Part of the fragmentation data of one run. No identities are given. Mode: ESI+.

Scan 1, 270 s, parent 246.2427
{88.075, 5%}; {105.007, 6%}; {136.949, 5%}; {145.047, 4%}; {170.077, 4%}; {182.094, 9%}; {183.104, 13%}; {197.119, 6%}; {202.112, 5%}; {202.212, 6%}; {203.217, 4%}; {209.086, 5%}; {228.230, 11%}; {246.241, 100%}

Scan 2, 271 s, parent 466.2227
{139.048, 4%}; {182.095, 4%}; {183.102, 26%}; {184.106, 4%}; {196.110, 7%}; {197.118, 100%}; {198.122, 18%}; {237.114, 3%}; {466.224, 4%}

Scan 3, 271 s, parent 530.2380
{120.083, 3%}; {130.074, 2%}; {183.102, 28%}; {184.088, 8%}; {197.117, 42%}; {198.123, 11%}; {211.097, 4%}; {211.137, 5%}; {224.106, 5%}; {225.113, 100%}; {226.118, 8%}; {241.102, 3%}; {527.297, 7%}; {528.295, 6%}

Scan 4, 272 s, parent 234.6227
{99.064, 11%}; {116.048, 13%}; {159.065, 6%}; {166.078, 8%}; {170.093, 7%}; {172.040, 10%}; {173.047, 5%}; {181.089, 11%}; {182.096, 11%}; {183.103, 100%}; {184.103, 16%}; {196.117, 6%}; {197.118, 72%}; {198.119, 14%}

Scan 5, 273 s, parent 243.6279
{91.048, 4%}; {99.063, 11%}; {116.050, 7%}; {144.045, 10%}; {155.084, 4%}; {172.039, 25%}; {181.088, 7%}; {182.095, 14%}; {183.102, 82%}; {184.106, 15%}; {196.111, 9%}; {197.118, 100%}; {198.122, 17%}; {200.105, 8%}

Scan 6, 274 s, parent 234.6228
{91.050, 11%}; {99.065, 9%}; {116.050, 9%}; {144.044, 9%}; {155.084, 8%}; {166.078, 12%}; {172.043, 16%}; {181.088, 15%}; {182.095, 17%}; {183.102, 100%}; {184.104, 14%}; {196.109, 12%}; {197.117, 73%}; {200.105, 12%}

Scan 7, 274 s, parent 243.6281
{91.049, 6%}; {99.064, 10%}; {116.049, 7%}; {144.044, 10%}; {166.076, 4%}; {172.039, 20%}; {181.087, 9%}; {182.095, 20%}; {183.102, 100%}; {184.107, 13%}; {196.112, 10%}; {197.118, 91%}; {198.122, 15%}; {200.104, 10%}

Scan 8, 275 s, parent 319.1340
{119.070, 2%}; {120.081, 4%}; {183.102, 3%}; {193.968, 2%}; {195.102, 3%}; {196.110, 16%}; {197.118, 62%}; {198.122, 6%}; {210.127, 8%}; {211.133, 100%}; {212.138, 16%}; {230.154, 3%}; {232.132, 2%}; {278.066, 3%}

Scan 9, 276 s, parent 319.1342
{120.013, 3%}; {122.059, 3%}; {167.995, 3%}; {168.090, 3%}; {183.104, 4%}; {195.101, 5%}; {196.111, 10%}; {197.118, 48%}; {198.121, 9%}; {210.127, 13%}; {211.098, 3%}; {211.132, 100%}; {212.138, 19%}; {278.064, 4%}

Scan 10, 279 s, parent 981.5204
{120.082, 15%}; {143.116, 23%}; {171.111, 37%}; {197.119, 14%}; {211.097, 100%}; {212.098, 17%}; {244.163, 19%}; {284.195, 23%}; {500.225, 17%}; {522.207, 14%}; {571.316, 14%}; {910.720, 11%}; {910.977, 10%}; {981.524, 52%}

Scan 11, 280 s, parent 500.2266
{183.101, 11%}; {184.085, 6%}; {197.118, 14%}; {210.090, 8%}; {211.096, 100%}; {211.132, 29%}; {212.100, 12%}; {212.136, 7%}

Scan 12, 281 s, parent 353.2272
{119.083, 5%}; {133.104, 5%}; {142.065, 5%}; {145.104, 5%}; {149.131, 5%}; {194.154, 5%}; {211.132, 11%}; {213.161, 7%}; {229.077, 5%}; {247.080, 10%}; {333.165, 6%}; {335.223, 5%}; {351.204, 6%}; {353.228, 100%}

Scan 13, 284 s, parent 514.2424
{182.095, 3%}; {183.102, 33%}; {184.087, 8%}; {211.133, 4%}; {224.106, 7%}; {225.112, 100%}; {226.116, 15%}

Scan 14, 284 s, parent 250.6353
{98.057, 3%}; {163.061, 2%}; {181.088, 3%}; {182.093, 4%}; {183.101, 4%}; {195.102, 2%}; {196.111, 14%}; {197.117, 100%}; {198.121, 16%}; {211.133, 8%}; {212.137, 3%}

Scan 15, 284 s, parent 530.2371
{182.097, 3%}; {183.102, 27%}; {184.086, 7%}; {197.118, 4%}; {224.106, 8%}; {225.112, 100%}; {226.116, 15%}; {241.107, 9%}

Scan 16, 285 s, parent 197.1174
{153.070, 4%}; {154.076, 15%}; {155.083, 53%}; {156.088, 9%}; {165.068, 2%}; {166.075, 11%}; {167.083, 4%}; {168.091, 7%}; {180.080, 4%}; {181.086, 26%}; {182.094, 56%}; {183.097, 6%}; {195.101, 6%}; {197.117, 100%}

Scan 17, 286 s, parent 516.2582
{182.094, 3%}; {183.102, 45%}; {184.088, 5%}; {184.102, 6%}; {188.066, 3%}; {197.116, 10%}; {211.096, 15%}; {211.133, 16%}; {212.100, 4%}; {212.138, 5%}; {224.108, 9%}; {225.112, 100%}; {226.115, 26%}; {227.128, 4%}

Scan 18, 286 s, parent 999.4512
{197.117, 21%}; {198.122, 4%}; {210.091, 7%}; {211.096, 100%}; {211.128, 5%}; {212.099, 15%}; {225.114, 4%}; {482.216, 17%}; {483.221, 8%}; {484.228, 8%}; {500.225, 34%}; {501.230, 12%}; {502.239, 13%}; {522.204, 4%}

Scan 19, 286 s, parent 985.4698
{196.111, 5%}; {197.118, 100%}; {198.120, 15%}; {210.090, 7%}; {211.097, 75%}; {211.133, 8%}; {212.099, 9%}; {482.216, 13%}; {483.220, 5%}; {484.232, 9%}; {488.295, 11%}; {500.226, 17%}; {501.228, 7%}; {502.242, 10%}

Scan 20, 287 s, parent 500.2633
{196.112, 3%}; {197.118, 14%}; {198.122, 2%}; {210.127, 4%}; {211.098, 16%}; {211.134, 100%}; {212.101, 2%}; {212.137, 17%}; {500.265, 7%}

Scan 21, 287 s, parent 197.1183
{152.064, 5%}; {153.068, 5%}; {154.077, 18%}; {155.085, 54%}; {157.091, 3%}; {164.060, 3%}; {166.076, 18%}; {167.080, 7%}; {180.083, 8%}; {181.088, 48%}; {182.094, 64%}; {183.096, 10%}; {195.103, 11%}; {197.119, 100%}

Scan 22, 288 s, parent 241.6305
{98.056, 26%}; {106.072, 8%}; {116.051, 3%}; {144.047, 4%}; {172.040, 8%}; {182.096, 7%}; {183.101, 14%}; {195.102, 6%}; {196.113, 11%}; {197.118, 100%}; {198.125, 11%}; {211.136, 22%}; {212.139, 5%}; {214.125, 3%}

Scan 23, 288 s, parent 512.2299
{183.103, 21%}; {184.088, 6%}; {224.107, 5%}; {225.113, 100%}; {226.116, 12%}

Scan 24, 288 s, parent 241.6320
{98.057, 25%}; {99.062, 4%}; {106.071, 7%}; {163.063, 5%}; {166.079, 6%}; {167.085, 4%}; {183.105, 4%}; {195.102, 9%}; {196.112, 11%}; {197.118, 100%}; {198.124, 16%}; {210.125, 6%}; {211.135, 19%}; {212.144, 6%}

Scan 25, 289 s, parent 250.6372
{98.056, 35%}; {99.062, 6%}; {106.072, 20%}; {144.045, 3%}; {163.064, 3%}; {166.077, 4%}; {172.041, 7%}; {182.096, 3%}; {196.112, 13%}; {197.119, 100%}; {198.123, 17%}; {211.135, 27%}; {212.139, 7%}; {214.122, 5%}

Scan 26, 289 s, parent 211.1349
{154.077, 5%}; {165.068, 4%}; {166.078, 33%}; {167.084, 10%}; {168.093, 23%}; {169.100, 5%}; {181.084, 4%}; {194.094, 7%}; {195.105, 79%}; {196.111, 42%}; {197.114, 7%}; {199.071, 5%}; {199.104, 4%}; {211.134, 100%}

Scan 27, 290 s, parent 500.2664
{196.112, 6%}; {197.119, 27%}; {198.122, 4%}; {210.128, 9%}; {211.134, 100%}; {212.138, 19%}; {500.266, 10%}

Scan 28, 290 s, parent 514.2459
{182.097, 3%}; {183.103, 25%}; {184.088, 6%}; {224.107, 7%}; {225.113, 100%}; {226.117, 14%}

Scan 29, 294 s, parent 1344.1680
{183.102, 11%}; {327.164, 18%}; {385.174, 28%}; {456.209, 22%}; {547.284, 12%}; {555.273, 30%}; {684.320, 25%}; {763.361, 12%}; {977.508, 12%}; {1140.574, 16%}; {1211.590, 24%}; {1212.599, 12%}; {1249.559, 13%}; {1344.166, 100%}

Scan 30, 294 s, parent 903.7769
{136.076, 100%}; {201.123, 45%}; {217.117, 96%}; {547.283, 71%}; {625.294, 60%}; {676.324, 48%}; {681.840, 39%}; {682.837, 37%}; {738.374, 39%}; {738.881, 49%}; {763.360, 82%}; {864.407, 99%}; {865.409, 53%}; {903.784, 59%}

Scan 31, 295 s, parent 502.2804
{196.112, 12%}; {197.118, 100%}; {198.122, 13%}; {210.127, 5%}; {211.097, 8%}; {211.134, 87%}; {212.137, 15%}; {487.255, 5%}; {502.280, 52%}

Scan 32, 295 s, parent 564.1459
{291.090, 3%}; {446.122, 5%}; {503.137, 3%}; {504.141, 2%}; {505.132, 60%}; {506.134, 19%}; {507.133, 3%}; {562.149, 4%}; {562.246, 1%}; {564.145, 100%}

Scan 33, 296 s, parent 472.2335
{105.070, 3%}; {107.086, 5%}; {157.102, 3%}; {173.135, 4%}; {175.147, 5%}; {182.097, 7%}; {183.101, 93%}; {184.106, 10%}; {197.118, 3%}; {198.090, 7%}; {199.097, 100%}; {200.102, 16%}; {211.101, 3%}; {225.116, 3%}

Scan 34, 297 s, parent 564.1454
{183.103, 2%}; {197.115, 1%}; {211.096, 3%}; {225.113, 2%}; {446.120, 5%}; {447.118, 2%}; {503.131, 5%}; {504.142, 2%}; {505.131, 55%}; {506.135, 20%}; {507.132, 1%}; {562.152, 3%}; {562.213, 2%}; {564.145, 100%}

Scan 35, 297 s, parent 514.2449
{183.101, 2%}; {184.086, 20%}; {185.089, 2%}; {211.096, 2%}; {211.134, 3%}; {224.106, 5%}; {225.113, 100%}; {226.116, 16%}

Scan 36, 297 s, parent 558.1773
{183.102, 28%}; {197.117, 36%}; {198.123, 13%}; {211.097, 33%}; {211.132, 11%}; {231.133, 5%}; {253.143, 16%}; {254.146, 6%}; {267.121, 5%}; {285.041, 100%}; {286.045, 14%}; {503.134, 8%}; {538.178, 9%}; {556.188, 10%}

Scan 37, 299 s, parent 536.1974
{84.082, 7%}; {144.100, 14%}; {181.086, 6%}; {183.101, 14%}; {197.117, 56%}; {205.137, 6%}; {211.130, 10%}; {234.125, 9%}; {235.136, 7%}; {263.061, 100%}; {399.319, 10%}; {447.243, 12%}; {448.238, 7%}; {465.251, 7%}

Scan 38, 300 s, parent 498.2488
{196.112, 3%}; {197.118, 16%}; {198.122, 2%}; {210.128, 6%}; {211.133, 100%}; {212.137, 15%}

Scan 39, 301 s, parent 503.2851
{197.118, 26%}; {198.121, 7%}; {211.133, 100%}; {212.137, 28%}; {213.140, 3%}; {500.264, 9%}; {501.268, 5%}

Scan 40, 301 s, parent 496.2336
{196.111, 7%}; {197.118, 28%}; {210.127, 22%}; {211.133, 100%}; {212.137, 3%}

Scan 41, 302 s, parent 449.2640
{95.088, 10%}; {99.079, 8%}; {121.040, 7%}; {137.045, 13%}; {139.049, 100%}; {139.115, 10%}; {197.119, 16%}; {211.134, 13%}; {225.164, 9%}; {271.201, 7%}; {431.252, 18%}; {432.252, 11%}; {447.289, 12%}; {449.262, 97%}

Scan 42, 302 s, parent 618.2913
{183.102, 84%}; {207.101, 79%}; {225.113, 49%}; {226.117, 14%}; {249.113, 14%}; {309.133, 16%}; {345.157, 23%}; {393.969, 22%}; {455.988, 24%}; {475.991, 19%}; {477.989, 46%}; {498.250, 19%}; {540.006, 100%}; {558.020, 27%}

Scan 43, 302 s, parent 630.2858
{182.095, 5%}; {183.096, 6%}; {196.114, 9%}; {197.118, 100%}; {198.122, 14%}; {199.100, 3%}; {209.079, 3%}; {211.094, 5%}; {211.132, 21%}; {212.137, 3%}; {225.108, 10%}; {371.099, 3%}; {500.259, 3%}; {587.228, 3%}

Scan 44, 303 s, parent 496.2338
{196.112, 5%}; {197.118, 21%}; {210.127, 15%}; {211.133, 100%}; {212.137, 10%}

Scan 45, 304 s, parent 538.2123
{182.096, 3%}; {183.102, 100%}; {184.106, 15%}; {263.059, 32%}; {264.061, 6%}; {265.057, 2%}

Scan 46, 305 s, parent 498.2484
{196.111, 7%}; {197.117, 46%}; {198.121, 6%}; {210.125, 6%}; {211.096, 4%}; {211.133, 100%}; {212.138, 16%}; {461.217, 2%}

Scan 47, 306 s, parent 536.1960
{182.096, 9%}; {183.102, 100%}; {184.105, 13%}; {262.053, 2%}; {263.059, 33%}; {264.061, 4%}

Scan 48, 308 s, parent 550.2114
{159.066, 3%}; {194.096, 4%}; {195.102, 46%}; {196.110, 61%}; {197.113, 10%}; {213.114, 3%}; {276.068, 6%}; {277.074, 100%}; {278.078, 14%}; {279.073, 4%}

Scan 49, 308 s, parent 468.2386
{146.060, 3%}; {164.070, 2%}; {183.101, 5%}; {194.096, 7%}; {195.102, 100%}; {196.107, 17%}; {198.090, 6%}; {199.097, 19%}; {274.143, 7%}; {468.240, 6%}

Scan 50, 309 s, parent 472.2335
{146.059, 11%}; {164.071, 7%}; {171.105, 5%}; {183.103, 19%}; {184.106, 4%}; {195.103, 3%}; {196.104, 2%}; {197.117, 6%}; {198.090, 6%}; {199.097, 100%}; {200.102, 12%}; {256.131, 3%}; {274.143, 25%}; {275.144, 3%}

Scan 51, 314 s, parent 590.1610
{197.119, 3%}; {472.135, 4%}; {473.135, 1%}; {529.153, 4%}; {530.156, 1%}; {531.147, 56%}; {532.151, 20%}; {533.155, 3%}; {588.164, 6%}; {590.160, 100%}

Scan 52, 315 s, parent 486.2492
{133.103, 4%}; {145.100, 4%}; {157.101, 4%}; {159.114, 5%}; {163.146, 4%}; {182.094, 4%}; {183.103, 10%}; {185.131, 5%}; {187.146, 5%}; {189.163, 4%}; {196.111, 13%}; {197.118, 100%}; {198.122, 20%}; {211.139, 4%}

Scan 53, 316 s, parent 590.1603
{183.103, 2%}; {207.102, 3%}; {279.125, 1%}; {472.135, 6%}; {529.151, 4%}; {531.148, 50%}; {532.150, 17%}; {533.153, 3%}; {588.164, 6%}; {590.159, 100%}

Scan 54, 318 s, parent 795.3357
{120.082, 31%}; {181.058, 20%}; {183.103, 100%}; {184.111, 21%}; {197.118, 22%}; {211.136, 29%}; {230.117, 14%}; {337.104, 52%}; {337.238, 26%}; {338.111, 17%}; {343.194, 20%}; {409.162, 44%}; {410.167, 20%}; {505.363, 15%}

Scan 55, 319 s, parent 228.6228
{128.052, 3%}; {147.043, 3%}; {163.061, 5%}; {165.071, 7%}; {166.077, 35%}; {167.081, 10%}; {168.079, 3%}; {174.054, 7%}; {181.089, 9%}; {182.096, 11%}; {183.102, 100%}; {184.107, 23%}; {199.074, 18%}; {200.074, 3%}

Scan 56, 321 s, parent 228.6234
{122.063, 5%}; {129.035, 6%}; {162.058, 7%}; {163.063, 7%}; {166.076, 54%}; {167.081, 19%}; {168.079, 18%}; {174.056, 14%}; {181.086, 6%}; {182.095, 14%}; {183.102, 100%}; {184.107, 31%}; {186.113, 5%}; {199.072, 18%}

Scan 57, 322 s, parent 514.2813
{183.102, 24%}; {184.085, 7%}; {196.111, 7%}; {211.133, 12%}; {212.106, 11%}; {212.138, 4%}; {213.113, 34%}; {214.115, 5%}; {224.107, 4%}; {225.113, 100%}; {226.116, 16%}; {227.128, 38%}; {228.132, 7%}; {514.280, 35%}

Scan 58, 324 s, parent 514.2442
{182.097, 2%}; {183.102, 32%}; {184.087, 7%}; {197.117, 3%}; {224.107, 6%}; {225.113, 100%}; {226.116, 13%}; {257.139, 4%}

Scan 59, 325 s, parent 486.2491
{146.060, 9%}; {164.071, 3%}; {185.118, 3%}; {198.089, 10%}; {212.106, 6%}; {213.113, 100%}; {214.116, 14%}; {256.132, 2%}; {274.143, 10%}

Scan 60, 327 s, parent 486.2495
{146.060, 9%}; {164.069, 5%}; {183.101, 3%}; {185.117, 3%}; {197.119, 21%}; {198.090, 13%}; {199.095, 2%}; {199.146, 2%}; {211.135, 2%}; {212.107, 6%}; {213.112, 100%}; {214.116, 15%}; {256.131, 2%}; {274.145, 10%}

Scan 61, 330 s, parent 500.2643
{177.076, 3%}; {183.102, 4%}; {196.111, 5%}; {197.118, 64%}; {198.123, 13%}; {210.127, 5%}; {211.134, 100%}; {212.139, 25%}; {213.144, 4%}; {374.196, 21%}; {375.200, 5%}; {387.168, 7%}; {402.191, 4%}; {500.264, 59%}

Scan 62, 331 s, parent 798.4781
{120.082, 6%}; {129.102, 7%}; {136.074, 4%}; {184.109, 4%}; {196.111, 11%}; {197.117, 100%}; {198.120, 16%}; {211.133, 8%}; {328.112, 3%}; {409.159, 6%}; {443.286, 10%}; {444.288, 6%}; {485.243, 3%}; {795.493, 4%}

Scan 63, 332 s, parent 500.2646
{177.077, 4%}; {196.112, 6%}; {197.118, 56%}; {198.123, 13%}; {210.128, 8%}; {211.133, 100%}; {212.139, 27%}; {227.092, 3%}; {359.173, 3%}; {374.196, 19%}; {375.199, 4%}; {387.167, 7%}; {402.190, 4%}; {500.264, 43%}

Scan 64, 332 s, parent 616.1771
{211.133, 1%}; {498.149, 2%}; {543.148, 1%}; {555.166, 2%}; {556.171, 1%}; {557.163, 38%}; {558.166, 13%}; {559.170, 2%}; {614.179, 6%}; {616.176, 100%}

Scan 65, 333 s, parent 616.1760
{498.150, 3%}; {555.167, 3%}; {556.168, 1%}; {557.163, 47%}; {558.165, 16%}; {559.171, 3%}; {614.181, 6%}; {616.176, 100%}

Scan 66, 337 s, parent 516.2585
{183.101, 2%}; {184.084, 2%}; {197.118, 29%}; {198.091, 3%}; {198.120, 5%}; {199.097, 68%}; {200.099, 9%}; {211.133, 55%}; {212.137, 10%}; {225.113, 4%}; {240.099, 3%}; {241.107, 100%}; {242.110, 17%}; {243.117, 3%}

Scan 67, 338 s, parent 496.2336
{183.103, 42%}; {184.085, 12%}; {197.118, 43%}; {199.099, 10%}; {211.099, 11%}; {211.132, 51%}; {212.105, 16%}; {225.113, 100%}; {226.120, 29%}; {227.129, 43%}; {394.314, 10%}; {431.247, 11%}; {449.252, 9%}; {472.268, 25%}

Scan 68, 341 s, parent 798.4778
{196.112, 9%}; {197.118, 100%}; {198.122, 14%}; {211.134, 14%}; {473.329, 4%}; {484.269, 6%}; {485.243, 3%}; {486.249, 5%}; {491.337, 3%}; {509.347, 2%}

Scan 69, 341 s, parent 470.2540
{182.095, 3%}; {183.102, 19%}; {184.106, 3%}; {196.111, 11%}; {197.119, 100%}; {198.121, 39%}; {199.124, 2%}; {470.254, 8%}

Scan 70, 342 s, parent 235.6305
{145.052, 2%}; {146.061, 2%}; {155.084, 2%}; {163.062, 5%}; {166.076, 5%}; {169.089, 3%}; {181.086, 5%}; {182.094, 12%}; {183.102, 100%}; {184.106, 17%}; {196.111, 5%}; {197.118, 41%}; {198.122, 8%}

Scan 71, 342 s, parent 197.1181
{153.068, 6%}; {154.077, 9%}; {155.084, 59%}; {156.088, 9%}; {166.076, 14%}; {167.083, 7%}; {168.090, 4%}; {180.082, 3%}; {181.087, 23%}; {182.094, 55%}; {183.098, 7%}; {194.096, 2%}; {195.103, 8%}; {197.118, 100%}

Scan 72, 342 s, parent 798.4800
{183.102, 4%}; {196.111, 9%}; {197.118, 100%}; {198.120, 13%}; {211.134, 41%}; {212.135, 7%}; {470.253, 5%}; {473.327, 4%}; {482.255, 4%}; {483.262, 5%}; {484.265, 14%}; {485.277, 4%}; {486.249, 5%}; {491.335, 4%}

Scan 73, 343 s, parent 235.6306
{146.060, 3%}; {147.046, 3%}; {163.062, 6%}; {166.077, 5%}; {167.078, 2%}; {168.085, 2%}; {169.087, 3%}; {181.086, 5%}; {182.095, 15%}; {183.102, 100%}; {184.106, 14%}; {196.110, 5%}; {197.117, 33%}; {198.122, 9%}

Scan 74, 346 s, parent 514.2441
{146.060, 17%}; {148.076, 6%}; {159.065, 6%}; {164.070, 23%}; {198.090, 5%}; {199.097, 58%}; {200.099, 9%}; {211.134, 5%}; {240.101, 6%}; {241.107, 83%}; {242.111, 12%}; {256.131, 6%}; {274.143, 100%}; {275.146, 15%}

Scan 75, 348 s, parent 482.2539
{109.065, 3%}; {196.112, 10%}; {197.118, 91%}; {198.121, 13%}; {210.127, 6%}; {211.097, 3%}; {211.133, 100%}; {212.138, 17%}; {276.174, 3%}; {277.180, 4%}; {467.229, 5%}; {482.254, 54%}

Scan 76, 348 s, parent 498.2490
{182.096, 2%}; {183.102, 34%}; {184.087, 8%}; {224.107, 5%}; {225.113, 100%}; {226.116, 15%}

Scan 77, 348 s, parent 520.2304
{183.101, 8%}; {184.104, 4%}; {197.118, 41%}; {198.123, 7%}; {211.134, 4%}; {225.112, 18%}; {226.116, 10%}; {230.071, 3%}; {231.079, 29%}; {232.081, 7%}; {233.076, 11%}; {235.131, 3%}; {247.087, 3%}; {520.230, 100%}

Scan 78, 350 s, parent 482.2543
{196.112, 13%}; {197.118, 100%}; {198.121, 14%}; {210.128, 8%}; {211.134, 100%}; {212.138, 18%}; {277.180, 3%}; {467.230, 6%}; {482.254, 54%}

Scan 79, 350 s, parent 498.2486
{182.096, 4%}; {183.103, 36%}; {184.086, 9%}; {184.103, 5%}; {211.133, 3%}; {224.108, 7%}; {225.113, 100%}; {226.115, 14%}

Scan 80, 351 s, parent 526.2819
{183.102, 45%}; {184.103, 4%}; {197.118, 16%}; {198.121, 4%}; {209.117, 13%}; {210.125, 9%}; {211.134, 100%}; {212.137, 15%}; {254.118, 8%}; {255.123, 67%}; {256.124, 10%}; {367.337, 3%}; {482.253, 10%}; {483.260, 4%}

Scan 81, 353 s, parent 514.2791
{109.100, 5%}; {159.066, 3%}; {195.100, 4%}; {196.115, 4%}; {197.116, 28%}; {210.129, 6%}; {211.134, 100%}; {212.135, 13%}; {225.110, 7%}; {241.104, 3%}; {363.725, 3%}; {440.279, 6%}; {441.281, 4%}; {468.309, 3%}

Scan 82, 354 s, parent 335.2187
{87.044, 8%}; {107.052, 12%}; {119.084, 7%}; {122.109, 9%}; {135.119, 7%}; {149.054, 7%}; {150.062, 13%}; {209.113, 10%}; {211.061, 8%}; {230.087, 10%}; {247.080, 11%}; {276.247, 7%}; {294.255, 8%}; {335.217, 100%}

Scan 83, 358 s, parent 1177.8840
{339.268, 6%}; {357.278, 100%}; {358.281, 24%}; {359.285, 3%}; {375.288, 14%}; {376.291, 3%}; {767.581, 2%}; {785.591, 10%}; {786.597, 5%}

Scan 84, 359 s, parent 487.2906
{196.111, 12%}; {197.118, 100%}; {198.121, 16%}; {210.128, 3%}; {211.134, 49%}; {212.137, 9%}; {485.276, 2%}; {487.290, 25%}

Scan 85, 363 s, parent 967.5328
{210.127, 3%}; {211.133, 55%}; {212.137, 8%}; {483.263, 6%}; {484.269, 100%}; {485.273, 31%}; {486.275, 5%}

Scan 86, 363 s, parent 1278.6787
{211.134, 15%}; {483.264, 5%}; {484.269, 100%}; {485.273, 35%}; {486.278, 3%}

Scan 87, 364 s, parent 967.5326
{210.128, 6%}; {211.134, 58%}; {212.137, 8%}; {483.261, 8%}; {484.269, 100%}; {485.273, 28%}; {486.276, 5%}

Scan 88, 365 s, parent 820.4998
{136.074, 6%}; {197.118, 19%}; {203.015, 10%}; {211.131, 10%}; {337.236, 100%}; {338.235, 19%}; {359.218, 23%}; {360.225, 7%}; {361.033, 22%}; {361.237, 6%}; {484.265, 33%}; {485.276, 8%}; {817.396, 25%}; {818.392, 19%}

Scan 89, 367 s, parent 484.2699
{196.111, 9%}; {197.118, 100%}; {198.121, 13%}; {210.126, 7%}; {211.134, 86%}; {212.138, 16%}; {469.245, 6%}; {484.269, 55%}

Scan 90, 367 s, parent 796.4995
{197.117, 19%}; {333.243, 11%}; {405.262, 12%}; {487.341, 20%}; {505.353, 45%}; {506.358, 14%}; {606.383, 12%}; {678.401, 11%}; {760.477, 49%}; {761.481, 24%}; {778.489, 70%}; {779.493, 32%}; {780.492, 11%}; {796.501, 100%}

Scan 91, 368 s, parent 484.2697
{196.111, 8%}; {197.118, 100%}; {198.121, 14%}; {210.127, 7%}; {211.100, 4%}; {211.133, 85%}; {212.137, 15%}; {213.140, 3%}; {469.246, 4%}; {482.252, 2%}; {482.284, 2%}; {484.270, 46%}

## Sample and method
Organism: Mus musculus
Acquired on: impact
This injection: material: caecum tissue; health: healthy; extract: methanol-water (1:1); method: C18 RP-UHPLC, Bruker Maxis Impact, positive ESI
Project: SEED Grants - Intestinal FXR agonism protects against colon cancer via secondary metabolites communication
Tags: SEED Grants, Mouse, GNPS, Metabolomics
MassIVE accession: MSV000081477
